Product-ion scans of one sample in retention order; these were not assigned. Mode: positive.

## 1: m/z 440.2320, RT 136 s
strong (>30%): 127.0462 155.0464
medium (5-30%): 70.0109 86.0105 110.0275 116.0273 129.0621 143.0440 156.0487 171.0448 175.0878 183.1176 212.1158 213.0980 226.0961 240.1485 250.1365 255.1221 268.1487 297.1746 312.1503 325.1701 327.1599 329.1791 398.1997 399.1832 416.2172 425.2066
weak (<5%): 128.0513 143.0791 199.0777 212.0760 268.1134 272.1530 400.1847 433.1590

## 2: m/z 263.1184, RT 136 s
strong (>30%): 120.0390
medium (5-30%): 70.0113 103.0083 116.0280 121.0428
weak (<5%): 93.0241 98.9287 116.9452 134.9584 200.9915

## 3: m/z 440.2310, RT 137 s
strong (>30%): 127.0459 155.0466
medium (5-30%): 70.0108 86.0095 86.0467 110.0263 116.0270 129.0626 143.0432 156.0473 171.0449 175.0880 183.1187 213.0979 250.1344 255.1241 278.1310 312.1502 325.1714 398.1957 399.1819 416.2155 425.2042
weak (<5%): 128.0502 143.0813 158.0583 199.0819 200.1096 226.0928 266.0917 268.1456 382.1926 400.1925 417.2110 438.1443 440.2330

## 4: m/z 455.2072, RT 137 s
strong (>30%): 215.1134
medium (5-30%): 70.0109 83.9949 127.0464 167.0474 169.1009 171.0441 195.0476 213.0605 216.1159 241.0594
weak (<5%): 86.0096 102.0097 143.0424 155.0462 286.1230 292.1093

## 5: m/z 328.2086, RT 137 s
strong (>30%): 86.0468 116.0280 185.1345
medium (5-30%): 69.0168 70.0117 72.0272 87.0502 104.9885 110.0269 129.0608 136.0376 149.0237 166.0566 183.1210 186.1391 192.9332 210.9414 213.1367 229.1316
weak (<5%): 83.9937 84.0334 98.9283 102.0097 120.0406 127.0496 129.0258 150.9328 155.0514 187.1115 193.9359 208.9452 214.1017 215.1123 243.0299 251.9562 263.0688

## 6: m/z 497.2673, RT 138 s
strong (>30%): 127.0461 155.0465 230.0892
medium (5-30%): 70.0112 133.0216 156.0494 213.0611 231.0923
weak (<5%): 86.0466 128.0488 171.0450 240.1459 250.1331 268.1436 416.2180

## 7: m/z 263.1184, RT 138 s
strong (>30%): 120.0390
medium (5-30%): 103.0085 116.0282 121.0424
weak (<5%): 70.0115 93.0219

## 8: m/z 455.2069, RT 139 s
strong (>30%): 215.1127
medium (5-30%): 70.0115 83.9929 86.0107 86.0448 116.0286 127.0457 129.0625 143.0465 143.0804 155.0454 167.0478 171.0453 173.0590 189.0564 195.0473 213.0605 216.1153 247.0903 286.1246 371.1669
weak (<5%): 102.0105 110.0269 145.0611 169.1007 175.0867 203.0768 227.1141 240.1102 241.0569 268.1093 269.1084 270.9652 302.1510 343.1594 400.1862

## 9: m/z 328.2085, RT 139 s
strong (>30%): 70.0110 86.0469 116.0276 185.1353
medium (5-30%): 72.0266 84.0294 87.0521 183.1196 186.1370 192.9330 210.9468 251.9534
weak (<5%): 102.0087 104.9873 107.0062 110.0284 112.0441 120.0375 127.0456 129.0637 136.0365 143.0432 149.0249 156.0425 166.0304 171.0433 174.0429 199.1228 215.1112 229.1278 230.1321 245.0254 251.1019 292.1056 309.1159 312.1135

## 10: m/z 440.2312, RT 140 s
strong (>30%): 127.0460 155.0461 171.0435 213.0962 416.2161
medium (5-30%): 70.0110 83.9935 86.0101 86.0464 110.0246 116.0283 129.0624 143.0437 147.0412 156.0487 169.0992 175.0862 183.1149 197.0747 200.1132 212.1135 215.1126 217.0923 226.0982 235.0882 244.1030 250.1345 255.1198 259.1143 303.1587 312.1600 325.1788 346.1296 399.1930 408.6567 417.2255

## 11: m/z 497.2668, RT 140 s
strong (>30%): 127.0462 155.0465 230.0891
medium (5-30%): 70.0110 133.0216 156.0504 213.0607 231.0920
weak (<5%): 86.0468 116.0283 120.0389 129.0603 171.0444 240.1462 250.1328 268.1442 416.2159

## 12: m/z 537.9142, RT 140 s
strong (>30%): 145.0234 171.0447 173.0243 288.0641 416.2177
medium (5-30%): 86.0107 86.0465 127.0088 129.0613 143.0440 155.0462 175.0868 187.0761 189.0566 209.0921 216.0723 242.0911 285.1382 286.1270 289.0649 300.0972 300.1361 303.1640 310.1368 313.1376 327.1624 331.1458 341.1358 350.1809 350.6830 357.1674 361.1619 371.1619 399.1874 417.2207 535.2493

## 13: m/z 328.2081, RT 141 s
strong (>30%): 86.0472 116.0277 185.1355
medium (5-30%): 70.0110 72.0269 84.0312 110.0279 192.9352 210.9469 213.1310 229.1292
weak (<5%): 69.0144 73.0303 83.9949 87.0488 98.0132 104.9902 117.0309 129.0643 132.0650 136.0357 149.0255 154.0881 169.0657 171.0441 173.0979 175.0885 183.1139 185.0773 186.1369 191.9393 192.0530 208.9488 210.0453 260.0739 303.0522

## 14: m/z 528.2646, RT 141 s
strong (>30%): 187.0772 357.1641
medium (5-30%): 70.0117 86.0103 86.0481 102.0114 110.0274 127.0462 129.0626 143.0436 143.0790 152.0467 155.0461 171.0435 180.0470 188.0796 215.1125 218.0676 223.1264 236.0801 244.1076 245.0907 247.1318 251.1279 254.0923 264.0764 265.1467 268.1057 275.1285 293.1399 294.1447 342.1512 349.1744 358.1704 377.1703 408.2124

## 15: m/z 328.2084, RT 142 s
strong (>30%): 86.0467 116.0282 185.1345
medium (5-30%): 70.0105 72.0271 117.0313 186.1361 229.1309
weak (<5%): 87.0505 110.0280 149.0235 192.9330 210.9446 213.1328

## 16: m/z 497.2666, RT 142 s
strong (>30%): 127.0467 155.0459 230.0891
medium (5-30%): 70.0109 133.0220 143.0453 156.0493 171.0443 213.0610 231.0924 240.1484 268.1478
weak (<5%): 84.0299 86.0103 86.0469 101.0255 110.0257 115.0453 116.0272 120.0404 129.0630 130.0110 136.0359 183.1212 187.0781 199.0795 211.1159 214.0595 232.1002 250.1332 276.9316 343.1841 345.1621 416.2165

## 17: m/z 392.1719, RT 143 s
strong (>30%): 70.0107 120.0399 245.0908
medium (5-30%): 84.0314 86.0468 116.0274 129.0630 130.0076 136.0479 148.0249 148.9877 149.0261 164.0461 246.0929
weak (<5%): 83.9941 86.0086 110.0277 121.0432 139.0487 143.0461 143.0828 147.0420 156.0421 171.0450 181.0679 195.0567 199.0792 217.0950 227.0785 235.0626 244.1113 247.0963 274.9532 292.9659 296.0767 307.0970

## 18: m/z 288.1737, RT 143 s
strong (>30%): 72.0262 86.0471 116.0279 129.0620 143.0817
medium (5-30%): 70.0104 84.0305 87.0478 110.0273 112.0476 113.0278 116.9438 120.0373 130.0236 130.0620 132.0594 136.0358 155.0477 168.9251 170.0659 170.9261 188.9373 197.1384 203.0420 205.0180 274.0682

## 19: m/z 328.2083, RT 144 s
strong (>30%): 72.0270 86.0465 116.0279 185.1344
medium (5-30%): 70.0109 186.1382 213.1328 229.1300
weak (<5%): 87.0498 117.0312 149.0234 210.9457

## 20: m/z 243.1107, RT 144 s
strong (>30%): 83.9943 86.0464 98.9287 116.9442 134.9573
medium (5-30%): 84.0305 87.0489 100.9614 102.9225 110.0294 132.0616 136.9899 140.9740 152.9728 157.9779 167.9508 176.9509 182.9773 185.9623 197.1033 200.9913
weak (<5%): 110.9572 113.0271 118.9757 138.0537 156.9903 199.9691 200.9520 231.0403

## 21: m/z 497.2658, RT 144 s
strong (>30%): 127.0464 155.0463 230.0883
medium (5-30%): 70.0111 83.9930 84.0303 86.0108 86.0459 110.0276 112.0416 116.0282 127.0096 133.0209 143.0820 158.0582 171.0421 173.0595 175.0852 187.0768 212.0779 213.0603 213.0934 217.0928 226.0980 229.1303 231.0905 240.1474 242.0871 250.1343 268.1449 300.1042 310.1246 327.1552 399.1851 400.1933 416.2214

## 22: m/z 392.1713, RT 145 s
strong (>30%): 70.0110 120.0388 245.0904
medium (5-30%): 83.9925 84.0300 86.0466 103.0091 110.0256 116.0281 127.0455 129.0639 136.0380 148.9865 164.0484 199.0773 217.1091 227.0771 246.0939 249.1385 266.1026
weak (<5%): 102.0102 121.0428 130.0518 131.0402 145.0616 145.9923 148.0237 149.0241 153.0671 166.0496 171.0496 175.0856 195.0560 255.1311 279.1150 392.1740

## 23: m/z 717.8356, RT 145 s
strong (>30%): 143.0810 171.0443 272.1037 551.7549 552.2554 632.7842 633.2916
medium (5-30%): 70.0106 147.0404 188.0742 226.0965 242.0927 242.1280 244.1099 254.0888 273.1081 284.1423 373.1608 388.2090 414.2161 442.2232 445.2332 542.7415 543.2468 552.7567 572.7640 579.3612 614.2875 614.7781 623.7823 631.3282 633.7864 674.3240 715.3386 716.2979 717.8314

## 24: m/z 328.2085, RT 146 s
strong (>30%): 72.0272 86.0468 116.0279 185.1343
medium (5-30%): 70.0109 110.0262 117.0318 213.1343 229.1312
weak (<5%): 73.0302 83.9952 87.0505 120.0396 129.0615 149.0247 183.1199 186.1391 192.9316

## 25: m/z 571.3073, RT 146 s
strong (>30%): 215.1127 230.0893
medium (5-30%): 70.0112 133.0208 213.0606 231.0919 243.1111 329.1678
weak (<5%): 86.0465 197.1002 213.0977 216.1163 225.0982 244.1121

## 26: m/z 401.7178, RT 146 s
strong (>30%): 136.0367 147.0398 244.1070 299.1902
medium (5-30%): 70.0108 84.0301 86.0472 129.0623 130.0099 155.0835 169.1006 181.1017 182.0984 183.0825 183.1187 197.1006 200.1124 219.1233 227.0775 233.1029 245.1094 247.1225 261.1023 271.1952 281.1777 282.1639 300.1921 366.1442 368.2543 396.2505
weak (<5%): 101.0609 171.0442 172.1132 228.0830 264.1491 269.1769

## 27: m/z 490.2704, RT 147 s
strong (>30%): 198.0839 212.1003 216.0968 230.1144 263.1548 291.1516 311.1797
medium (5-30%): 86.0113 86.0466 116.0278 127.0478 129.0620 136.0377 150.0556 155.0462 164.0737 171.0424 180.0714 182.0860 194.0872 213.1056 217.0994 234.1076 248.1285 264.1576 265.1705 292.1560 293.1684 312.1829 321.1665 329.1922 339.1764 347.2036 357.1912 406.2245 436.2339

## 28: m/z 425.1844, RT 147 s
strong (>30%): 264.1025 341.1355 389.1606
medium (5-30%): 110.0282 116.0278 120.0392 132.0414 144.0440 162.0576 171.0469 186.0607 198.0627 202.0599 228.0765 246.0901 247.0944 263.1180 265.1060 342.1369 390.1615 407.1714
weak (<5%): 70.0110 86.0114 86.0464 91.0057 114.0105 130.0243 143.0800 156.0453 204.0743 210.0636 242.0805 244.0733 282.1143 289.1377 371.1497

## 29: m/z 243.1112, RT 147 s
strong (>30%): 98.9285 157.0536 167.0405 168.0475 170.0629 171.0724 172.0792 182.0659
medium (5-30%): 83.9947 86.0459 116.9439 130.0243 131.0333 132.0419 134.9579 144.0430 146.0234 156.0460 158.0605 169.0519 173.0852 183.0702 185.9638 200.9889 228.0775
weak (<5%): 84.0307 120.0412 138.9787 143.0364 152.9700 155.0360 180.0504 182.9746 188.0404 200.9522 210.0611

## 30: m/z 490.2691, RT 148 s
strong (>30%): 212.1012 216.0971 230.1148 234.1098 263.1554 291.1519 311.1803
medium (5-30%): 70.0104 84.0306 86.0472 110.0272 116.0285 127.0459 150.0559 155.0462 164.0745 180.0715 182.0874 194.0860 198.0849 215.1109 217.1001 248.1271 264.1593 265.1701 283.1864 292.1566 293.1675 307.1506 312.1837 321.1664 329.1921 339.1815 347.2054 406.2260 436.2389

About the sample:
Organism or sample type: Bacteroides vulgatus
Instrument: impact HD
Preparation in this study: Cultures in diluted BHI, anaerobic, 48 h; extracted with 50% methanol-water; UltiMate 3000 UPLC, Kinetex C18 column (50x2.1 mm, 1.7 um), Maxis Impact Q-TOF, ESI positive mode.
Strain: ATCC 8482
Extract: 50% methanol-water
Time: 48 h
Setting: anaerobic
Treatment: no supplement (control)
Medium: diluted BHI
Title: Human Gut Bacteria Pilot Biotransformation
